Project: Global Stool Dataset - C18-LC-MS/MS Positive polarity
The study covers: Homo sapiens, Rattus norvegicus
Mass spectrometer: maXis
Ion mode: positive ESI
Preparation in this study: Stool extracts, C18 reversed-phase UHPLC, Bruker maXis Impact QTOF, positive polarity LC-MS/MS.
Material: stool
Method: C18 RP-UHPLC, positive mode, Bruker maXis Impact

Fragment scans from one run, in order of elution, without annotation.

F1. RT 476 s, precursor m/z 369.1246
117.0301 173
136.0492 78
145.0249 633
146.0292 94
149.0554 116
151.0713 121
161.0554 260
177.0498 999
178.0524 120
219.0567 70
225.0847 79
253.0795 223
254.0845 57
285.1049 194

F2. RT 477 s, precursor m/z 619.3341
95.0530 123
148.0678 237
159.1179 120
180.0955 153
202.0760 619
315.1588 999
316.1655 143
317.1741 130
327.1597 263
557.1493 286
558.1583 189
616.1654 416
617.1672 464
619.3318 185

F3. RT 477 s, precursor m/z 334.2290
95.0840 86
112.0746 119
123.0391 302
127.0981 85
131.0795 89
141.1267 137
154.1180 129
177.1242 91
205.1800 86
220.0854 94
224.1964 122
235.1223 95
299.1407 90
334.2291 999

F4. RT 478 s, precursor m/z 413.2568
119.0815 32
123.0756 32
133.0925 27
147.1129 45
157.0575 27
185.1243 24
199.1435 38
203.1349 25
209.1275 31
211.1424 27
215.1711 37
395.2816 23
411.2400 999
413.2553 801

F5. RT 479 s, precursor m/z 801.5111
355.2549 11
373.2641 18
374.2680 10
391.2711 12
411.2426 999
411.9141 14
412.2458 401
413.2572 563
414.2602 159
415.2627 23
429.2496 18
431.2679 15

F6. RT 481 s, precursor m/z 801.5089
180.0937 11
355.2512 19
371.2449 12
372.2590 12
373.2629 17
374.2640 13
391.2720 24
392.2784 19
411.2416 999
412.2436 266
413.2560 603
414.2599 145
415.2610 24
429.2555 20

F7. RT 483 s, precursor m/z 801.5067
337.2455 25
356.2564 22
373.2651 54
391.2748 68
392.2766 28
410.2493 31
411.2413 971
412.2448 290
413.2562 999
414.2594 229
415.2612 49
429.2522 27
431.2603 43
454.2886 24

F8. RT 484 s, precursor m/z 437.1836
107.0817 75
121.0960 70
131.0821 77
147.1137 105
155.0665 70
157.0963 75
159.1145 141
161.1290 122
217.1844 74
265.1393 86
309.2589 80
327.2495 79
367.2882 81
437.1825 999

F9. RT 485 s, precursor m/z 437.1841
109.0975 200
119.0832 230
141.0488 185
145.1043 172
149.1246 157
163.1454 215
199.1041 190
199.1426 189
215.1732 232
284.1250 159
361.2779 215
379.2721 183
435.2703 174
437.1851 999

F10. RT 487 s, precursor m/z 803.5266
110.0700 21
127.0781 18
129.0977 35
155.0699 28
194.1175 22
205.1116 22
259.1759 25
341.0948 18
411.2400 317
412.2462 149
413.2566 999
414.2596 230
415.2691 41
431.2613 26

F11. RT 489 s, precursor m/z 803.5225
129.1003 30
155.0664 29
180.0977 35
199.0924 32
205.0927 34
353.2534 32
411.2399 384
411.3039 33
412.2428 190
413.2570 999
414.2607 265
415.2601 66
431.2679 36
518.2961 36

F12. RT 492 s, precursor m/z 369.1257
117.0299 192
145.0249 380
146.0276 113
147.1107 157
149.0533 116
151.0726 105
161.0549 229
177.0495 999
178.0540 107
211.1491 90
225.0871 110
253.0809 195
268.2553 227
285.1046 121

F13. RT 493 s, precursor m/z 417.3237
107.0825 377
119.0827 999
121.0994 470
145.0984 672
147.1122 367
149.0933 959
149.1271 389
157.0966 362
159.1115 745
161.1246 438
169.0989 354
251.1699 586
256.2135 364
357.2701 357

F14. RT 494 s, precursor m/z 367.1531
117.0313 133
131.0796 92
134.0262 103
136.0471 156
145.0259 392
146.0316 165
151.0717 214
155.0650 135
163.1448 120
177.0501 999
221.0640 95
225.0781 112
253.0745 117
285.1044 171

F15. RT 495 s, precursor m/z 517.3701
111.0461 137
145.0945 165
185.1281 122
215.0925 134
229.1182 217
234.0632 132
235.1379 170
277.1669 150
293.1807 213
413.2457 212
431.2386 153
499.2870 128
515.3550 373
517.3751 999

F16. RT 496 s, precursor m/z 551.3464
124.0709 97
136.1085 601
138.0852 53
180.0977 999
181.0998 136
203.1449 45
259.1738 395
260.1750 73
300.1736 76
303.1688 74
306.1779 62
424.2515 45
426.2621 155
549.3162 44

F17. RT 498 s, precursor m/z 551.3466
121.0845 33
124.0713 82
126.0879 47
134.0928 43
136.1087 627
137.1111 74
180.0974 999
181.1008 107
259.1742 507
260.1764 86
300.1782 36
301.1835 61
426.2655 115
427.2712 37

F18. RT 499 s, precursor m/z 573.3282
99.0436 171
146.0524 223
148.0691 392
155.0644 315
162.1092 200
168.0968 230
202.0779 999
315.1592 656
316.1630 326
323.1775 158
325.1501 170
327.1598 491
563.2563 171
573.3278 420

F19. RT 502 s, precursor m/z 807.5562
357.2705 65
358.2730 23
413.2567 177
414.2588 81
415.2729 999
416.2750 264
417.2774 42
433.2814 126
434.2841 34
608.4064 12
807.5586 11

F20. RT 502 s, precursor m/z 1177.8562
195.1331 11
339.2605 50
340.2628 14
357.2722 999
358.2739 221
359.2768 29
375.2809 161
376.2843 42
393.2907 21
767.5640 20
768.5657 11
785.5756 93
786.5778 45
787.5787 15

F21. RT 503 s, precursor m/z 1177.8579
243.2050 11
339.2601 50
340.2628 16
357.2721 999
358.2745 210
359.2769 31
375.2811 143
376.2839 41
393.2901 15
767.5629 18
785.5740 76
786.5776 46
787.5830 16

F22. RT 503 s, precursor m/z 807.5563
357.2700 67
358.2727 18
411.2382 19
413.2567 179
414.2600 58
415.2731 999
416.2766 302
417.2787 45
433.2820 142
434.2855 44

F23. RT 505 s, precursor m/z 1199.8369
155.0652 45
173.0762 26
199.0913 20
205.0977 27
413.2561 309
414.2604 84
415.2721 999
416.2754 266
416.3663 20
417.2793 33
433.2826 118
434.2872 52
807.5565 141
808.5592 89

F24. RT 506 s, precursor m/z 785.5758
195.1331 34
215.1744 31
243.2050 32
321.2511 32
337.2458 46
339.2602 81
340.2634 30
355.2555 117
356.2581 48
357.2717 999
358.2747 249
359.2775 38
373.2656 73
375.2787 32

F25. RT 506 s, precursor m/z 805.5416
355.2508 11
357.2686 36
410.2511 12
411.2415 86
411.7521 11
412.2456 36
413.2578 999
414.2600 314
415.2708 356
416.2741 70
433.2812 30
434.2919 11

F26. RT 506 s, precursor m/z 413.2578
107.0823 43
119.0833 212
135.1145 51
147.1134 89
199.1446 52
201.1608 71
229.1869 51
243.2045 45
337.2424 49
355.2556 56
357.2669 164
358.2724 44
411.2422 87
413.2574 999

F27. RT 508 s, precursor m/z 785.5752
195.1314 51
243.2055 36
321.2493 34
337.2433 54
339.2596 120
340.2663 34
355.2551 133
356.2567 47
357.2707 999
358.2743 281
359.2772 47
373.2656 83
374.2676 32
375.2781 40

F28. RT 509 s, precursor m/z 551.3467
121.0865 16
124.0729 31
126.0885 33
136.1089 253
137.1117 45
138.0891 22
180.0979 999
181.1001 120
259.1735 167
260.1771 42
261.1907 20
301.1837 29
305.1798 50
426.2660 67

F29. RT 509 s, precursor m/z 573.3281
146.0542 223
148.0702 239
202.0794 950
203.0832 133
281.1555 112
283.1691 55
315.1606 999
316.1639 190
323.1730 46
327.1609 373
328.1624 78
448.2452 89
449.2507 54
573.3289 229

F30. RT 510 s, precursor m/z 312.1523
103.0533 141
112.0712 111
115.0520 59
131.0439 213
141.0669 763
141.1241 50
142.0712 109
169.0614 999
170.0612 138
197.0550 255
199.0680 176
208.2024 149
227.0645 382
228.0677 91

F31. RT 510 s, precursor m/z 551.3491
120.0779 27
121.0842 20
126.0891 39
136.1087 253
137.1115 23
180.0982 999
181.1018 141
259.1754 142
260.1770 20
261.1897 27
301.1868 19
305.1790 40
426.2658 53
427.2691 21

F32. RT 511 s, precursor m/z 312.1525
103.0537 74
112.0736 60
131.0459 232
141.0670 934
142.0690 180
159.0375 63
164.1073 85
169.0605 999
170.0629 124
197.0532 303
198.0608 99
199.0687 173
208.1972 101
227.0667 461

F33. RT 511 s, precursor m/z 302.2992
109.0988 115
135.1135 114
180.0958 115
240.2640 223
254.2781 999
255.2804 264
266.2781 263
267.2798 110
282.2734 237
283.2643 125
284.2864 957
285.2924 261
286.3118 121
302.3033 239

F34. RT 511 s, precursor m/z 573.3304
122.0944 79
146.0580 115
148.0695 308
155.0653 123
202.0785 999
203.0816 79
269.1544 69
283.1733 76
315.1609 793
316.1671 229
327.1629 440
448.2542 87
449.2585 69
573.3268 179

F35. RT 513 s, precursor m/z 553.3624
124.0727 34
126.0896 48
136.1095 323
137.1113 38
138.0879 33
165.0879 30
180.0976 999
181.1012 120
182.1023 38
259.1746 83
261.1894 39
305.1800 45
357.2744 48
426.2658 67

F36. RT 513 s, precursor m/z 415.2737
119.0829 999
120.0881 272
135.1150 229
145.0973 362
147.1169 175
159.1149 310
211.1449 170
213.1626 188
227.1762 246
241.1929 192
397.3027 575
398.3035 183
413.2564 620
415.2742 500

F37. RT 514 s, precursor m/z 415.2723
105.0692 324
119.0833 999
135.0750 286
161.1237 431
211.1451 253
213.1570 357
227.1784 310
357.2615 359
381.3077 300
397.3005 936
398.3017 355
399.3179 265
413.2525 950
415.2715 951

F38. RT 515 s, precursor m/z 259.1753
108.0845 176
120.0742 217
122.0953 261
134.0919 220
135.1156 187
146.0827 168
187.1169 206
188.0987 203
200.0902 200
201.0973 283
213.1170 242
215.1105 999
230.1348 563
259.1751 333

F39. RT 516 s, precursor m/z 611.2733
103.0536 102
112.0759 100
166.0857 80
215.1492 78
227.0634 96
227.1155 92
253.1614 108
302.3032 88
303.1689 91
339.1997 97
357.2675 180
552.2612 81
592.3538 83
611.2744 999

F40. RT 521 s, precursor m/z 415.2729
107.0838 460
119.0835 999
133.0594 322
135.1125 317
145.0998 301
147.1125 294
161.1308 414
168.0985 391
175.1451 380
255.2023 353
353.3118 711
357.2707 400
413.2543 604
415.2708 791

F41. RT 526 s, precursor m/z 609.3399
147.1163 150
151.0773 143
189.0929 221
301.1443 140
301.2077 138
357.2706 251
447.2232 156
484.2589 999
485.2607 312
486.2755 175
547.2893 150
591.3724 146
607.3830 200
609.3339 205

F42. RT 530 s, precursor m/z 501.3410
91.0650 82
145.1003 81
161.1235 128
171.0725 120
207.1233 121
208.1185 81
257.1054 83
286.0919 85
288.8825 84
323.1829 91
419.7455 81
439.2373 100
499.3261 360
501.3434 999

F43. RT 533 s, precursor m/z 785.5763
135.1124 38
155.0693 67
195.1319 62
203.1752 42
215.1751 38
221.1466 75
229.1875 51
321.2514 40
339.2620 114
355.2524 45
357.2708 999
358.2755 340
359.2784 50
375.2820 85

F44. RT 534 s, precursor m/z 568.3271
51.9408 62
104.1041 239
124.9971 158
155.0682 119
173.1268 76
184.0690 999
185.0749 138
293.2029 78
293.2268 67
486.1743 61
550.3218 59
565.3050 64
565.3535 71
568.3343 332

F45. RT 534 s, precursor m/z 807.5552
120.0775 67
141.0543 57
155.0648 101
334.1413 57
400.2775 51
413.1826 69
413.2580 443
414.2615 221
415.2717 999
416.2760 186
417.2520 71
433.2841 100
434.2835 72
595.3380 51

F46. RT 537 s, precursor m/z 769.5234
155.0694 254
165.0857 341
287.1974 166
377.2603 197
441.3190 129
590.4072 999
591.4144 414
592.4130 127
606.4111 127
608.4174 371
609.4316 280
626.4141 185
715.4988 233
733.4912 220

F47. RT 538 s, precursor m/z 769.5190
155.0684 143
205.1176 146
293.1873 140
317.1905 146
328.1451 169
590.4067 999
591.4156 270
592.4160 181
608.4195 385
609.4214 183
624.4006 148
715.4824 323
733.4918 189
734.4966 140

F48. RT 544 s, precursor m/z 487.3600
119.0780 77
145.0944 96
149.0936 100
168.0998 71
187.1347 87
205.1078 79
215.1652 88
227.1268 84
239.0730 70
245.1575 69
315.1185 65
469.3450 67
485.3128 77
487.3636 999

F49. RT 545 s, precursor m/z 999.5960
155.0663 292
173.1287 223
187.1430 317
189.1606 320
191.1363 220
201.1569 390
235.1273 587
391.2914 373
437.2966 999
438.2993 286
439.3078 233
453.2879 226
455.3017 459
481.2832 327

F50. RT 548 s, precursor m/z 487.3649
116.0702 170
151.1031 116
165.0831 98
173.0612 108
175.0673 99
201.1178 106
235.1108 102
337.6898 111
409.1121 118
415.2014 109
468.2979 132
485.2749 149
485.3191 206
487.3664 999

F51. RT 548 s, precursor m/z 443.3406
126.0884 166
133.1001 248
135.0788 202
137.0936 238
139.0722 186
149.0912 509
151.0704 402
159.1124 174
165.0876 999
166.0882 179
168.0933 173
189.1218 276
189.1589 302
191.1051 224

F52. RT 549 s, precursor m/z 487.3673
93.0697 69
149.0949 82
161.1283 64
173.1232 65
177.1573 59
185.1285 78
187.1380 125
189.1584 78
207.1366 56
215.0697 53
271.1567 57
311.1855 57
485.3304 93
487.3650 999

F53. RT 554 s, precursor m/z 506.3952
104.1069 312
119.0824 123
132.1021 136
135.0775 110
137.0884 139
149.0527 97
165.0884 132
178.1581 98
188.0197 92
229.1446 136
325.0761 97
503.3466 136
504.3206 149
506.3906 999

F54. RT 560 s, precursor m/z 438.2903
95.0827 31
98.9817 42
155.0054 121
161.1333 33
165.0859 37
173.1270 27
266.2787 999
267.2827 166
268.2864 35
284.2894 297
285.2910 69
364.2535 77
420.2814 74
438.2916 114

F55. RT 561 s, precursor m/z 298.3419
81.0767 101
95.0849 141
133.0999 143
135.1140 263
143.0910 98
158.1891 200
159.0713 135
161.1250 117
186.2169 384
197.1309 105
218.1331 128
282.2739 108
282.3121 111
298.3413 999

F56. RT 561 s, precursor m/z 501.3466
127.0721 88
155.0260 88
159.1152 168
179.1406 116
207.1686 120
337.2606 86
345.2304 86
347.2364 90
415.3147 153
445.2543 288
483.2948 102
498.3216 109
499.3653 584
501.3492 999

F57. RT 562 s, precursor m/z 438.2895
98.9839 49
109.0991 21
155.0067 133
165.0868 23
171.1172 24
266.2787 999
267.2809 219
268.2859 24
284.2879 282
285.2907 57
364.2533 52
420.2780 91
421.2842 24
438.2872 116

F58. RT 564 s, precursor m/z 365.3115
131.0790 204
155.0847 419
157.0996 288
169.0955 313
170.1045 579
171.1137 393
183.1139 266
184.1224 277
185.1282 212
196.1187 433
197.1238 218
211.1423 999
252.1816 266
283.2353 413

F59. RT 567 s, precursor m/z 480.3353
98.9823 52
104.1046 579
105.1086 56
124.9968 494
149.0939 61
165.0875 138
166.0588 190
181.0210 355
184.0689 999
185.0723 57
240.0940 355
241.0966 61
315.2259 37
480.3357 619

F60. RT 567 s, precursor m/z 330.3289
93.0680 170
95.0835 236
97.0089 199
119.0831 305
145.1004 175
254.8630 152
268.2926 167
282.3070 967
283.3187 234
294.3095 310
296.3155 236
310.3067 160
312.3184 999
313.3194 329

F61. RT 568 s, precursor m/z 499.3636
155.0577 100
209.1237 92
229.1299 90
321.1498 102
347.2705 119
376.2221 116
395.2168 109
422.0095 88
441.3516 94
443.2453 297
455.2917 99
456.3207 193
469.3565 197
499.3642 999

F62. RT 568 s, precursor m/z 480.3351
104.1051 719
124.9963 456
125.9996 55
138.0955 51
165.0878 290
166.0585 149
166.0899 90
181.0218 420
184.0693 880
185.0714 92
205.1179 70
205.1929 55
240.0944 451
480.3349 999

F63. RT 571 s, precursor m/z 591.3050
109.1028 114
147.1139 103
165.0910 109
180.0982 723
181.0985 99
293.2025 255
299.1328 999
300.1345 395
301.1497 197
302.1411 97
315.1761 102
322.2602 100
325.2094 123
589.3685 175

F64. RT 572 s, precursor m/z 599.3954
135.0791 304
137.0895 272
147.0723 262
155.0727 264
165.0887 345
169.0968 264
185.1271 340
203.1409 340
221.1472 999
247.1615 350
287.1949 262
508.3473 307
597.3543 390
599.3889 393

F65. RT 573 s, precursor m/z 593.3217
180.0977 530
181.1000 105
192.1007 18
273.1520 39
299.1320 265
300.1372 33
300.2048 21
301.1484 999
302.1523 205
303.1570 22
305.1796 27
325.2023 21
470.2599 23
471.2581 20

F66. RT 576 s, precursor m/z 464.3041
149.0932 546
150.0932 181
152.1413 150
155.0804 210
165.0828 167
189.1233 308
191.1003 158
252.1861 155
265.1711 141
292.2901 999
310.2204 135
310.3021 312
390.2796 194
464.3078 278

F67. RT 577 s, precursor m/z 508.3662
104.1046 679
109.0996 68
124.9945 196
125.0132 76
147.1127 62
181.1015 82
184.0690 999
185.0725 72
360.1589 76
374.6593 67
403.1885 76
506.2776 111
506.4064 63
508.3692 659

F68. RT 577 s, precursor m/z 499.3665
164.7951 88
180.0947 90
199.1390 88
293.2822 88
335.2469 123
337.2679 125
368.2919 120
413.2406 100
443.2501 85
469.3415 98
481.3154 89
484.3587 128
497.3557 347
499.3633 999

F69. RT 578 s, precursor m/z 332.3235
74.0927 59
91.0511 248
117.0792 60
119.0820 73
149.0183 60
176.8977 65
180.1244 68
215.1015 64
236.2220 60
240.2645 999
241.2647 113
260.0814 62
283.3103 60
332.3235 509

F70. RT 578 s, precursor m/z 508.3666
104.1057 994
124.9960 284
135.1154 161
147.1108 127
151.1108 157
161.1259 114
165.0834 168
166.0938 108
184.0690 999
185.0679 133
191.1073 109
240.1026 108
336.2759 191
508.3625 548

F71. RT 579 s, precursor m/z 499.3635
175.1466 107
192.1639 98
206.0568 82
226.1264 86
247.1419 100
251.1768 102
263.1711 115
314.0833 86
348.2643 87
352.1163 105
363.2131 119
416.3129 90
497.3345 220
499.3629 999

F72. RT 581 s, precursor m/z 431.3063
121.0611 254
139.0722 821
145.0978 255
149.1285 308
157.0962 317
161.1280 186
173.0928 176
197.1275 190
251.1736 851
252.1763 274
269.1849 837
270.1854 245
287.1939 999
288.1985 334

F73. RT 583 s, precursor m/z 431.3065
121.0617 361
139.0723 715
143.0812 299
145.0973 289
159.1123 282
173.0898 202
175.1105 207
199.1455 221
251.1727 966
269.1825 971
270.1866 377
287.1936 999
288.1969 252
431.3069 210

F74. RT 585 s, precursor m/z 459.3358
136.0730 136
145.0983 145
147.1147 177
149.0929 999
149.1324 138
150.0977 151
165.0491 130
165.0872 514
175.1451 162
177.1577 149
189.1173 149
191.1044 131
201.1567 134
457.3247 203

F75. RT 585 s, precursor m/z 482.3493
104.1050 566
105.1056 356
109.0991 192
124.9976 393
149.0906 282
165.0867 775
166.0903 295
181.0195 316
184.0683 999
184.1115 192
189.0845 185
193.1173 207
215.1397 212
482.3500 674

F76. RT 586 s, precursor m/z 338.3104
91.0521 27
105.0667 27
107.0844 28
109.0975 27
119.0958 33
126.0816 27
175.1413 29
254.2782 54
268.2940 999
269.2965 185
310.3168 57
311.3348 31
323.2701 32
338.3091 848

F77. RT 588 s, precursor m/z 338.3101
107.0842 61
119.0841 49
133.0985 40
135.1153 44
161.1250 47
187.1443 40
189.1631 45
215.1731 36
254.2784 73
268.2937 999
269.2972 206
310.3132 53
323.2679 85
338.3092 616

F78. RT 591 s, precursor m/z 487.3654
48.0487 87
107.0846 91
147.1099 142
161.1284 119
171.0851 96
175.1387 149
193.0801 102
195.1053 91
215.1486 122
268.0953 89
337.2158 111
443.1425 89
485.3420 290
487.3636 999

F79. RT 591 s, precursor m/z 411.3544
53.9147 97
121.1047 80
133.0973 111
143.1002 87
149.0924 999
149.1199 138
150.0924 164
151.0729 477
155.0647 177
185.1367 119
191.1031 182
237.1516 103
309.1742 98
336.2965 84

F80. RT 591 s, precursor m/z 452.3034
119.0841 271
131.0824 276
135.1104 235
155.0086 319
187.1392 213
189.1612 206
191.0980 263
199.1442 204
201.1605 397
203.1730 261
229.1513 200
280.2947 999
281.2924 198
452.3100 235

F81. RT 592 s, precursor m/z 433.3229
119.0821 258
135.0790 280
139.0741 278
145.0964 538
147.1131 430
157.1024 302
159.1162 325
161.1272 435
253.1846 525
255.2052 710
271.2003 505
273.2134 999
287.1910 420
415.3060 302

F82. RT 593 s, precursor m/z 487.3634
97.0658 81
121.0589 77
155.0058 82
159.1098 168
187.1448 78
318.3043 95
351.1877 86
354.2190 76
417.3269 79
455.2877 77
485.2812 150
485.3522 139
485.7712 86
487.3663 999

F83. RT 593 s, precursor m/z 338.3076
107.0858 109
119.0813 125
131.1017 94
159.1098 152
174.9860 110
179.1438 127
254.2763 133
268.2924 999
308.2884 113
310.3083 101
323.2619 162
323.2862 132
336.2975 230
338.3097 720

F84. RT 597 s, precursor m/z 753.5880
135.1138 79
149.1290 129
163.1436 100
177.1597 83
181.1179 65
195.1333 138
209.1490 90
245.2202 54
249.1789 95
263.1954 85
323.2656 112
341.2770 175
359.2879 999
360.2902 288

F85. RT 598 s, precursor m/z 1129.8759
149.1293 34
163.1440 33
169.1182 25
177.1602 28
195.1337 30
209.1488 26
223.1644 27
263.1945 28
323.2663 46
341.2771 149
342.2795 35
359.2882 999
360.2909 238
361.2937 34

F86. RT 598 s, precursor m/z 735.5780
135.1146 106
149.1290 143
163.1448 111
177.1591 114
181.1151 107
189.1604 93
195.1332 111
209.1485 102
223.1624 95
249.1801 176
323.2653 247
341.2762 253
359.2867 999
360.2906 378

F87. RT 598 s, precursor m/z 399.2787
107.0832 463
109.0992 373
121.0985 561
133.0996 315
135.1137 999
149.1295 846
161.1285 306
163.1446 425
181.1178 304
189.1583 311
195.1336 464
249.1789 344
323.2662 698
359.2866 697

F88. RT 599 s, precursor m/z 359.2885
95.0848 431
107.0835 635
109.0993 599
121.0994 733
133.0989 281
135.1143 999
147.1137 370
149.1296 860
161.1293 234
163.1448 590
175.1437 227
177.1601 341
195.1341 300
359.2874 452

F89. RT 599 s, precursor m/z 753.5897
135.1140 102
149.1293 140
163.1444 105
177.1599 87
195.1339 134
209.1489 81
223.1643 62
249.1795 112
263.1954 92
323.2666 139
341.2771 173
342.2805 62
359.2880 999
360.2910 273

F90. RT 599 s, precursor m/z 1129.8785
149.1293 33
163.1447 30
177.1596 31
195.1340 38
209.1489 32
223.1641 31
249.1795 31
263.1950 27
323.2673 53
341.2777 143
342.2806 42
359.2885 999
360.2913 233
361.2936 32

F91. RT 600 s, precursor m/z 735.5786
109.1011 111
135.1136 224
149.1282 210
163.1434 177
177.1606 134
195.1317 124
209.1478 131
263.1952 110
301.1358 110
323.2668 361
324.2723 157
341.2749 238
359.2864 999
360.2920 257
